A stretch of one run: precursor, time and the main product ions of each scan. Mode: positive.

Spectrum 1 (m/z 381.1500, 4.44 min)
strong (>30%): 171.117 255.139 301.143 317.139 319.118 329.138 345.134 347.113 347.150 363.146 364.140 365.119 365.164 381.153

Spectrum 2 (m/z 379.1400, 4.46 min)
strong (>30%): 379.137
medium (5-30%): 89.060 241.122 273.113 287.128 315.123 317.139 333.136 347.160 361.128 361.164 362.125 362.164 363.147

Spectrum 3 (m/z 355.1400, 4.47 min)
strong (>30%): 117.055 159.117 189.091 229.122 231.102 245.118 275.127 291.122 293.137 303.122 319.116 321.133 337.126 339.144

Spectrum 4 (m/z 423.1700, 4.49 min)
strong (>30%): 313.143 387.145 388.142 389.116 389.168 405.158 406.152 407.134 423.165
medium (5-30%): 227.107 341.140 359.151 360.150 361.129

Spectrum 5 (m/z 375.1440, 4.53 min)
strong (>30%): 375.144
medium (5-30%): 93.070 105.070 109.065 123.080 161.096 197.133 215.126 223.113 295.117 329.140 341.124 358.130 358.167

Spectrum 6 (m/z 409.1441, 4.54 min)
strong (>30%): 327.123 329.138 345.134 347.147 375.144 391.138 392.132 393.157 409.142
medium (5-30%): 173.096 257.117 283.132 357.134 373.129

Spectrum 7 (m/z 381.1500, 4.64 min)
strong (>30%): 173.096 299.128 301.143 317.138 319.118 329.137 345.134 347.112 347.149 363.145 364.137 365.118 365.162 381.148

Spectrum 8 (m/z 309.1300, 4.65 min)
strong (>30%): 131.070 165.091 291.123 292.119 309.132
medium (5-30%): 86.060 124.076 175.112 203.107 217.123 245.117 263.129 264.124 292.156

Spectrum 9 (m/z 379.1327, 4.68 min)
strong (>30%): 361.127 379.138
medium (5-30%): 89.060 187.145 227.106 229.123 273.112 297.112 315.122 333.134 343.155 361.171 362.122 362.162

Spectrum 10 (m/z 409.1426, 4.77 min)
strong (>30%): 283.133 299.128 301.143 311.127 327.122 329.138 345.133 347.150 357.133 363.144 375.146 391.134 393.155 409.140

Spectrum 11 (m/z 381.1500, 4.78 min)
strong (>30%): 243.137 257.118 271.133 301.107 301.143 317.138 335.149 345.134 347.112 347.149 363.142 364.138 365.162 381.151

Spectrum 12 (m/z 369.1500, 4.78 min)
strong (>30%): 89.060 124.087 217.123 289.107 289.143 305.138 307.150 317.139 335.112 335.149 351.141 353.123 353.160 369.149

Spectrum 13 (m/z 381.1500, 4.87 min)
strong (>30%): 159.080 229.122 257.117 299.128 301.143 317.139 329.138 345.133 347.112 347.149 363.144 364.138 365.161 381.152

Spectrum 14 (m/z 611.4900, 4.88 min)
strong (>30%): 548.416 566.428 567.431
medium (5-30%): 96.081 114.091 209.165 226.192 228.159 322.248 435.333 549.419
weak (<5%): 341.244 436.335 453.344

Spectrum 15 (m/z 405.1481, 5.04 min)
strong (>30%): 405.149
medium (5-30%): 107.086 121.065 123.081 161.096 216.176 327.096 341.139 360.146 369.172 387.143 387.185 388.140 388.180

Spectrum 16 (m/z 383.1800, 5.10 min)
strong (>30%): 89.060 259.132 275.128 285.148 303.121 303.159 319.155 321.133 331.123 331.149 347.149 349.127 349.165 367.135

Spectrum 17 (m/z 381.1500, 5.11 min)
strong (>30%): 227.108 271.132 289.143 299.128 301.143 317.139 319.154 329.138 335.149 345.133 347.149 363.143 365.161 381.151

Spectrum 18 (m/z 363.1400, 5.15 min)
strong (>30%): 363.142
medium (5-30%): 123.080 133.101 149.023 225.128 257.118 299.128 317.139 327.159 345.137 345.168 346.130 346.169 347.151

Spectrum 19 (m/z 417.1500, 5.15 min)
strong (>30%): 417.150
medium (5-30%): 83.049 95.049 105.070 119.086 121.065 133.101 145.102 173.096 191.107 319.153 337.128 377.158 400.135

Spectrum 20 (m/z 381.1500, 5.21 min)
strong (>30%): 217.122 229.123 257.117 271.133 283.132 301.143 317.138 319.154 329.139 345.134 347.149 363.142 365.161 381.152

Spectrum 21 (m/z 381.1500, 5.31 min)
strong (>30%): 171.117 203.107 229.122 271.133 299.127 301.143 317.138 319.153 329.138 345.132 347.149 363.144 365.160 381.147

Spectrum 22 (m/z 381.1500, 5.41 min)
strong (>30%): 203.106 229.123 255.138 257.118 271.132 273.149 299.127 301.142 317.138 319.154 347.149 363.141 365.160 381.148

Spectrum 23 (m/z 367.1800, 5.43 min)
strong (>30%): 187.111 215.107 259.134 287.128 287.164 303.159 305.138 331.154 333.133 333.170 344.116 349.167 350.165 351.143

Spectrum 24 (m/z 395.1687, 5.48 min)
strong (>30%): 313.144 315.159 331.153 333.137 333.164 343.155 359.147 361.127 361.166 377.159 378.162 379.138 379.183 395.164

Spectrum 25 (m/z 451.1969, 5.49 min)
strong (>30%): 93.070 105.070 119.085 149.096 173.096 225.128 255.138 325.143 353.137 371.147 387.182 417.155 417.197 447.347

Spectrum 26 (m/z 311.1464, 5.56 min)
strong (>30%): 247.133 277.143 293.138 295.154 311.145
medium (5-30%): 145.101 159.117 177.091 203.106 205.122 233.118 249.148 259.133 275.128

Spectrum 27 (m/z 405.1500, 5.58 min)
strong (>30%): 405.146
medium (5-30%): 95.086 109.065 119.086 123.081 157.102 216.175 267.136 341.138 343.152 387.143 387.181 388.179 389.163

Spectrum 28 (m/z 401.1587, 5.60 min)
strong (>30%): 401.158
medium (5-30%): 109.065 121.065 150.078 159.116 161.096 215.107 259.132 303.122 321.133 349.165 361.164 367.137 367.175

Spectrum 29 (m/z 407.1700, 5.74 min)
strong (>30%): 407.165
medium (5-30%): 119.085 159.117 283.132 301.142 315.158 325.145 327.159 343.153 361.166 373.127 373.166 389.159 391.176

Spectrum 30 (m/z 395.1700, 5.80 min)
strong (>30%): 157.101 271.133 297.148 315.158 331.155 333.132 343.155 359.148 361.126 361.167 377.162 379.132 379.181 395.166

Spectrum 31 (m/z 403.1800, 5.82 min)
strong (>30%): 403.174
medium (5-30%): 91.054 95.049 119.085 123.081 133.101 135.081 137.059 149.096 165.092 213.091 363.142 385.165 386.163

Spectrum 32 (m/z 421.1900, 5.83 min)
strong (>30%): 357.171 387.140 403.173 405.157 421.189
medium (5-30%): 109.065 133.101 149.097 161.096 173.095 255.137 341.139 359.187 385.166

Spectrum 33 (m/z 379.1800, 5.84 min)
strong (>30%): 119.085 269.154 297.148 299.163 315.158 317.138 317.174 343.155 345.134 345.168 361.166 362.163 363.142 363.182

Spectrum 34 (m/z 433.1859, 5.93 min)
strong (>30%): 433.192
medium (5-30%): 93.070 95.049 105.070 109.065 119.086 123.080 135.081 151.075 161.096 204.066 299.128 371.148 399.144

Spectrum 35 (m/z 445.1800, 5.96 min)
strong (>30%): 445.185
medium (5-30%): 95.085 105.070 109.065 121.065 121.101 123.080 135.080 149.060 179.107 365.162 379.138 405.151 428.243

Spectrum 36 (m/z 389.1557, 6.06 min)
strong (>30%): 389.157
medium (5-30%): 95.086 107.086 119.085 133.101 145.101 149.060 283.133 343.154 343.191 344.155 371.147 371.185 372.185

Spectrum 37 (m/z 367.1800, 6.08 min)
strong (>30%): 117.091 229.123 243.138 285.147 287.163 289.142 303.158 305.138 315.159 333.132 333.170 349.164 351.145 351.180

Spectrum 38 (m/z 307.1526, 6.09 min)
strong (>30%): 101.060 307.151
medium (5-30%): 87.044 95.085 119.086 121.101 171.117 187.112 201.091 243.137 261.148 289.142 289.178 290.142

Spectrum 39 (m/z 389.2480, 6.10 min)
strong (>30%): 389.251
weak (<5%): 93.070 107.085 109.065 119.086 165.091 169.101 229.123 265.123 267.138 343.154 345.166 371.148 372.185

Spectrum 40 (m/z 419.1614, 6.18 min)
strong (>30%): 419.163
medium (5-30%): 83.049 121.065 121.101 125.060 143.086 145.101 295.133 337.142 337.180 339.159 355.154 373.165 401.156

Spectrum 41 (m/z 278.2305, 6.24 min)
strong (>30%): 81.070 109.065 149.023 157.122 173.096 215.107 215.143 219.138 233.118 233.154 233.175 243.137 261.110 261.146

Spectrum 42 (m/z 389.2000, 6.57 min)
strong (>30%): 389.195
medium (5-30%): 81.070 95.086 107.086 119.086 133.101 144.045 325.181 343.154 349.165 371.147 371.186 372.183 373.165

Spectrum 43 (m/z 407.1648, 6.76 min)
strong (>30%): 407.164
medium (5-30%): 107.086 121.101 123.080 144.045 157.101 261.110 327.159 343.191 345.169 367.152 373.165 389.199 391.175

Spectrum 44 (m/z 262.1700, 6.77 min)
strong (>30%): 187.097
medium (5-30%): 101.060 111.044 129.055 188.100 217.123 245.138
weak (<5%): 83.049 90.977 95.086 147.065 203.107 244.205 246.141

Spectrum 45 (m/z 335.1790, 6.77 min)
strong (>30%): 317.174 335.183
medium (5-30%): 107.086 109.065 143.086 157.101 171.117 201.127 207.099 271.132 271.169 299.163 301.143 319.154

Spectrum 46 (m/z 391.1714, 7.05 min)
strong (>30%): 149.024
medium (5-30%): 150.027 167.034 391.172
weak (<5%): 81.070 95.086 105.070 109.065 119.086 327.159 329.175 357.171 373.204 375.181

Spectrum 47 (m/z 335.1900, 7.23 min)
strong (>30%): 107.086 109.065 119.086 121.101 123.081 133.102 145.101 159.118 171.117 243.138 271.169 273.149 317.175 319.155

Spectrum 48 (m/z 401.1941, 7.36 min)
strong (>30%): 401.199
medium (5-30%): 79.054 81.070 93.070 105.070 107.086 119.086 157.101 163.076 175.076 201.091 361.162 361.202 383.145

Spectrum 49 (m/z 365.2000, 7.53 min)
strong (>30%): 95.086 101.060 109.101 115.075 197.012 329.175 331.154 331.191 343.112 347.187 349.165 349.200 365.198
medium (5-30%): 145.101

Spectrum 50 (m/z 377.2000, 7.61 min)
strong (>30%): 95.085 107.085 109.065 133.101 157.101 161.096 171.117 183.116 301.142 315.158 343.152 359.184 361.164 361.203

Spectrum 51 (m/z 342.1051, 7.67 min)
strong (>30%): 285.008 324.093 325.094
medium (5-30%): 268.979 284.026 286.009 308.062 342.103
weak (<5%): 266.015 269.978 282.045 283.031 303.020 309.063

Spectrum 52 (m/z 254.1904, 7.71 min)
strong (>30%): 214.120 254.190
medium (5-30%): 198.081
weak (<5%): 81.070 91.033 95.086 97.065 105.034 109.101 137.096 163.076 199.084 219.138 237.148

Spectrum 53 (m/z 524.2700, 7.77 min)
strong (>30%): 436.248 524.265
medium (5-30%): 394.240 420.255 421.258 437.252
weak (<5%): 107.086 140.068 147.105 159.080 447.349 461.214 464.241 489.242

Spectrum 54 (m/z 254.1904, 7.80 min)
strong (>30%): 214.120 254.190
weak (<5%): 163.075 198.081 232.132

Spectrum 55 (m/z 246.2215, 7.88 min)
strong (>30%): 124.087 246.222
weak (<5%): 107.086 137.060 137.096 145.102 148.087 159.117 173.096 187.112 187.148 189.091 201.127 229.123

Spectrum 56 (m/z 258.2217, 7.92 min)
strong (>30%): 258.222
weak (<5%): 109.101 173.117 181.122 217.084 241.122

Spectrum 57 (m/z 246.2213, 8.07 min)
strong (>30%): 124.087 246.222
medium (5-30%): 172.956
weak (<5%): 81.070 105.070 115.075 145.101 147.116 148.088 159.117 165.114 187.112 201.127 229.123

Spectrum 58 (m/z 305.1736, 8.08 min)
strong (>30%): 305.171
medium (5-30%): 81.070 95.085 107.086 121.101 151.075 159.117 227.143 259.168 287.163 288.267
weak (<5%): 119.086 149.096 245.153

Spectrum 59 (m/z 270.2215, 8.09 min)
strong (>30%): 270.222
weak (<5%): 133.101 155.070

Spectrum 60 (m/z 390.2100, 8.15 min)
strong (>30%): 149.024
medium (5-30%): 167.034
weak (<5%): 93.070 95.086 107.086 119.085 121.101 133.101 157.102 171.117 205.122 327.160 355.190 373.201

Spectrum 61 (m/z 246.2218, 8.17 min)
strong (>30%): 124.087 172.956 246.221
weak (<5%): 81.070 145.101 148.087 159.117 165.114 187.112 187.148 201.127 203.002 229.085 229.122

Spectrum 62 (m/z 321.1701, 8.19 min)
strong (>30%): 95.086 129.091 321.167
medium (5-30%): 93.070 107.086 109.101 119.086 133.101 135.080 145.101 147.081 261.148 281.116 303.157

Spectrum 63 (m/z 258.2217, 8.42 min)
strong (>30%): 258.222
weak (<5%): 95.086 99.026 101.042 107.086 109.101 113.042 121.101 129.037 141.054 172.956 183.120 240.269 241.122

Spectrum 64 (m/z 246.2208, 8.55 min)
strong (>30%): 124.087 246.222
weak (<5%): 95.086 135.080 145.101 148.087 159.117 163.112 165.113 177.127 187.113 201.127 211.112 229.123

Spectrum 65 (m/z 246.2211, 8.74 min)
strong (>30%): 124.087 246.222
weak (<5%): 105.070 131.086 145.101 148.087 159.117 165.114 173.096 185.133 187.112 201.127 229.123 229.160

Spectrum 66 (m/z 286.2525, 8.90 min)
strong (>30%): 286.253
medium (5-30%): 245.078
weak (<5%): 105.034 163.075 197.011 222.991 241.002 246.082

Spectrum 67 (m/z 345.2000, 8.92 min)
strong (>30%): 345.204
medium (5-30%): 95.086 329.175
weak (<5%): 91.054 95.049 105.070 107.086 119.086 121.101 187.111 241.159 267.134 285.196 305.171

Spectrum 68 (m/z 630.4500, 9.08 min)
strong (>30%): 131.070
medium (5-30%): 103.075 117.091 132.074
weak (<5%): 91.927 115.076 127.891 175.133 189.112 235.131 447.345 505.856 564.739

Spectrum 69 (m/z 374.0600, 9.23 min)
strong (>30%): 98.984
medium (5-30%): 120.066 174.992 176.989 251.001 252.997 311.080 329.004 333.167
weak (<5%): 93.070 119.085 145.101 213.241 334.171

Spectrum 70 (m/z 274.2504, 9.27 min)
strong (>30%): 274.251
weak (<5%): 88.076 106.086 109.101 215.106 229.159 256.263 257.153 257.193

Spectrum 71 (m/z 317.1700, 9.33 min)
strong (>30%): 113.060
medium (5-30%): 163.075 300.268 317.173
weak (<5%): 81.070 95.086 105.034 107.085 121.101 256.264 273.188 299.163 299.201 299.255

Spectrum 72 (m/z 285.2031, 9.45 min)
strong (>30%): 285.203
weak (<5%): 254.248

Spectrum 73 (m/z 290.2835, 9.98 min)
strong (>30%): 290.284
weak (<5%): 81.070 95.085 121.089 134.096 135.104 151.075 172.956 189.073 203.089 231.138 249.183 272.173 273.184

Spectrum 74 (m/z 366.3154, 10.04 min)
strong (>30%): 366.316
weak (<5%): 199.169 226.180

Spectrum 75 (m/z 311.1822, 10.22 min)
strong (>30%): 311.182
medium (5-30%): 98.984
weak (<5%): 155.047 211.109 267.171

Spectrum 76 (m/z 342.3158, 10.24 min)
strong (>30%): 342.316
weak (<5%): 81.070 83.086 95.086 109.101 121.101 123.117 301.154 325.256

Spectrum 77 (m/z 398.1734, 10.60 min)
strong (>30%): 357.147
medium (5-30%): 199.073 358.151
weak (<5%): 83.084 98.983 101.095 143.010 299.162 375.159

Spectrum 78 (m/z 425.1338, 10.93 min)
strong (>30%): 357.147
medium (5-30%): 358.150
weak (<5%): 81.070 89.060 95.086 107.086 109.102 121.101 123.117 133.086 133.101 163.075 219.175 273.029

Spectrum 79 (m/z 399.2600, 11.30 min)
strong (>30%): 101.096 199.073 220.179 299.161
medium (5-30%): 83.086 98.984 143.011 156.138 219.174 311.294 359.242
weak (<5%): 89.060 200.075 243.072

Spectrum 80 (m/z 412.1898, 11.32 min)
strong (>30%): 371.163
medium (5-30%): 233.190 372.166
weak (<5%): 234.193 389.174 412.185

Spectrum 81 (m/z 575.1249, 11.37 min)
strong (>30%): 371.163
medium (5-30%): 372.166 439.150 440.153
weak (<5%): 90.977 339.158 507.136

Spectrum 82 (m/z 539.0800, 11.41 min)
strong (>30%): 371.163
medium (5-30%): 89.060 282.279 283.282 372.167
weak (<5%): 85.101 87.044 107.086 110.886 133.086 256.265 299.305 311.295 526.643

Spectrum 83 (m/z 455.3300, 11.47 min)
strong (>30%): 371.163 455.335
medium (5-30%): 172.115 184.889 252.876 373.164 415.188
weak (<5%): 81.070 82.945 90.977 95.086 107.967 116.053 320.864

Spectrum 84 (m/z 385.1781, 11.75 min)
strong (>30%): 385.179
medium (5-30%): 107.967
weak (<5%): 78.996 90.977 159.072 162.054 273.128 374.090

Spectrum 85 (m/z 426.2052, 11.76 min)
strong (>30%): 385.179 386.182
weak (<5%): 90.977 219.175 220.177

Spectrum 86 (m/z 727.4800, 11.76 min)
strong (>30%): 727.479
medium (5-30%): 90.977 184.889 252.878 320.864 362.902 371.162 385.178 386.182 387.176 686.438 687.437
weak (<5%): 252.133 549.138

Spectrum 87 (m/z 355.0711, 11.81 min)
strong (>30%): 90.977 91.057 285.009 355.070
medium (5-30%): 82.945 114.073 158.964 268.978 286.010 303.019
weak (<5%): 80.948 89.060 226.950 283.177

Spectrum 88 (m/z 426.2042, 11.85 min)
strong (>30%): 385.179
medium (5-30%): 386.182
weak (<5%): 90.977

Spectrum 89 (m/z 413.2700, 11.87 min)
strong (>30%): 413.269
medium (5-30%): 107.967 115.076 301.139 302.146 372.167 373.163 375.287
weak (<5%): 81.070 90.977 171.006 193.044 315.772 354.387

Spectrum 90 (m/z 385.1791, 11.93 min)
strong (>30%): 385.179
medium (5-30%): 107.967
weak (<5%): 86.006 87.977 90.976 147.014 148.020 180.021 181.950

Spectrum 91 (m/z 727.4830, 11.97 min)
strong (>30%): 727.479
medium (5-30%): 467.104 686.440
weak (<5%): 91.058 223.064 226.950 252.875 283.120 299.062 320.863 355.071 359.029 369.931 541.118

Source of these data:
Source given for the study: environmental samples
Mass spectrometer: Q Exactive
Preparation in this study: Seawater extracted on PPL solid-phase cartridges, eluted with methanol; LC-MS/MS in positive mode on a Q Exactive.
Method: positive mode
Extract: PPL solid-phase extraction
Material: seawater dissolved organic matter
Data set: Marine DOM Hawaii K-Bay Survey
MassIVE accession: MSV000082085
